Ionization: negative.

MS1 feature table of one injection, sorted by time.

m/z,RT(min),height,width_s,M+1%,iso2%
162.841,9.75,1.4e1,3,-,-
134.983,9.75,9.7e0,5,-,-
215.870,9.75,8.1e0,4,-,-
102.951,9.76,3.0e1,3,-,-
112.984,9.76,8.1e0,5,-,-
144.926,9.77,1.5e1,4,-,-
216.858,9.77,8.7e0,5,-,-
118.013,9.77,3.0e0,4,-,-
146.936,9.78,1.4e1,7,-,-
160.842,9.78,1.2e1,9,-,-
118.930,9.78,9.4e0,6,-,-
405.275,9.78,7.1e0,3,-,-
188.885,9.79,9.1e0,4,-,-
155.865,9.80,6.1e0,10,-,-
485.275,9.81,1.5e1,4,-,-
114.933,9.81,1.4e1,7,-,-
103.920,9.81,1.2e1,3,-,-
143.862,9.81,6.1e0,11,-,-
163.850,9.82,5.2e0,4,-,-
162.843,9.83,1.3e1,5,-,-
172.871,9.83,1.2e1,5,-,-
272.792,9.83,1.0e1,4,-,-
469.770,9.83,6.1e0,6,-,-
146.940,9.84,1.7e1,4,-,-
134.894,9.86,2.2e1,5,-,-
101.931,9.86,1.0e1,5,-,-
337.206,9.86,3.0e0,4,-,-
136.890,9.87,1.0e1,4,-,-
153.869,9.87,8.6e0,4,-,-
339.203,9.87,8.1e0,5,-,-
112.988,9.88,8.1e0,9,-,-
134.987,9.89,1.1e1,7,-,-
234.838,9.89,5.1e0,3,-,-
125.928,9.89,2.2e1,10,-,-
542.741,9.89,3.0e0,5,-,-
187.979,9.91,6.1e0,5,-,-
145.927,9.92,1.1e1,4,-,-
141.870,9.94,6.1e0,4,-,-
197.806,9.94,1.0e1,6,-,-
119.910,9.95,4.5e0,4,-,-
145.931,9.98,1.7e1,8,-,-
162.980,9.98,1.2e1,2,-,-
217.868,9.98,1.1e1,3,-,-
187.849,9.99,9.1e0,7,-,-
263.858,9.99,4.1e0,7,-,-
485.267,10.00,1.2e1,5,-,-
134.894,10.00,2.2e1,5,-,-
174.874,10.03,1.2e1,3,-,-
101.932,10.03,9.5e0,6,-,-
163.846,10.03,7.1e0,6,-,-
262.853,10.05,9.0e0,5,-,-
136.902,10.05,1.0e1,5,-,-
117.929,10.06,3.0e1,27,-,-
134.991,10.06,1.4e1,5,-,-
125.933,10.06,1.2e1,4,-,-
206.818,10.07,3.0e0,3,-,-
123.899,10.08,9.3e0,2,-,-
103.919,10.09,1.5e1,8,-,-
272.785,10.09,1.2e1,6,-,-
114.934,10.10,1.6e1,21,-,-
162.839,10.11,1.8e1,6,-,-
195.812,10.11,1.3e1,3,-,-
170.834,10.11,6.1e0,4,-,-
241.797,10.11,4.1e0,6,-,-
162.984,10.12,1.1e1,3,-,-
155.864,10.12,8.1e0,10,-,-
205.840,10.13,6.1e0,4,-,-
157.861,10.14,9.1e0,3,-,-
287.766,10.14,6.1e0,7,-,-
189.853,10.14,5.2e0,5,-,-
249.153,10.15,1.7e1,6,-,-
119.913,10.16,4.1e0,4,-,-
160.839,10.16,1.8e1,4,-,-
123.908,10.16,9.1e0,4,-,-
134.897,10.17,2.4e1,10,-,-
187.850,10.18,1.1e1,4,-,-
113.931,10.18,6.1e0,5,-,-
127.942,10.18,5.1e0,4,-,-
195.810,10.21,1.4e1,3,-,-
134.893,10.22,2.6e1,7,-,-
117.926,10.22,2.9e1,2,-,-
172.865,10.22,1.6e1,3,-,-
101.940,10.23,1.3e1,5,-,-
135.894,10.23,7.1e0,4,-,-
102.949,10.24,2.8e1,31,-,-
190.922,10.24,1.1e1,4,-,-
163.845,10.24,8.1e0,5,-,-
117.930,10.25,2.7e1,6,-,-
114.932,10.25,1.6e1,5,-,-
173.870,10.25,1.5e1,5,-,-
141.871,10.26,7.1e0,5,-,-
189.860,10.27,1.0e1,5,-,-
153.880,10.27,5.1e0,3,-,-
124.891,10.27,4.6e0,4,-,-
126.926,10.27,4.1e0,5,-,-
197.810,10.27,1.3e1,3,-,-
168.833,10.27,8.1e0,4,-,-
162.982,10.29,1.3e1,3,-,-
172.864,10.30,1.0e1,4,-,-
170.840,10.30,1.0e1,3,-,-
